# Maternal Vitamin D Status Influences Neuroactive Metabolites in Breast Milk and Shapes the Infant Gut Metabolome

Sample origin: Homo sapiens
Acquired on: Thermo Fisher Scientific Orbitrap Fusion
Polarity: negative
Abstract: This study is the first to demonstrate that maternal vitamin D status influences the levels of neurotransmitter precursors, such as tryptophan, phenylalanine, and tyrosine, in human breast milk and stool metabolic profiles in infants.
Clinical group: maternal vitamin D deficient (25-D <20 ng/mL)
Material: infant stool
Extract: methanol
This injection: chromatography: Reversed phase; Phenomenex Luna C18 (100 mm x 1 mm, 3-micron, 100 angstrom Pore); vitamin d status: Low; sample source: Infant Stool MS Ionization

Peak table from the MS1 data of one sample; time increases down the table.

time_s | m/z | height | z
119 | 104.0352 | 5.4e4 | -
119 | 334.1253 | 2.9e4 | -
119 | 132.0302 | 7.3e4 | -
119 | 131.0349 | 7.3e4 | -
119 | 293.0490 | 2.0e4 | 1
120 | 118.0509 | 7.2e4 | -
120 | 117.9286 | 5.6e4 | -
120 | 309.0228 | 3.9e4 | 1
120 | 258.0290 | 1.5e4 | -
120 | 101.0243 | 1.0e5 | -
120 | 278.9809 | 4.1e4 | -
120 | 145.0506 | 3.4e4 | -
121 | 124.0073 | 7.2e4 | -
121 | 179.0511 | 2.1e4 | -
121 | 131.0349 | 1.1e5 | -
121 | 117.0192 | 5.2e4 | -
121 | 354.1514 | 3.4e4 | 1
121 | 225.0676 | 2.6e4 | -
122 | 174.0884 | 5.9e4 | 1
122 | 146.0458 | 5.4e4 | 1
122 | 117.9286 | 4.5e4 | -
122 | 262.1045 | 3.0e4 | 1
122 | 145.0506 | 2.8e4 | -
122 | 480.1835 | 1.8e4 | 1
123 | 256.1304 | 8.8e4 | 1
123 | 124.0073 | 8.4e4 | 1
123 | 149.0455 | 8.1e4 | 1
123 | 132.0302 | 9.0e4 | 1
123 | 436.1935 | 5.6e4 | 1
123 | 125.0244 | 3.0e4 | -
123 | 442.1676 | 1.6e4 | 1
124 | 225.0682 | 3.2e4 | -
124 | 179.0519 | 3.0e4 | -
124 | 144.0383 | 2.4e4 | 1
124 | 179.0621 | 1.7e4 | -
124 | 269.0515 | 8.8e4 | -
124 | 543.0332 | 1.6e4 | -
125 | 215.0328 | 9.4e4 | -
125 | 159.0299 | 4.8e4 | -
125 | 221.0304 | 4.5e4 | -
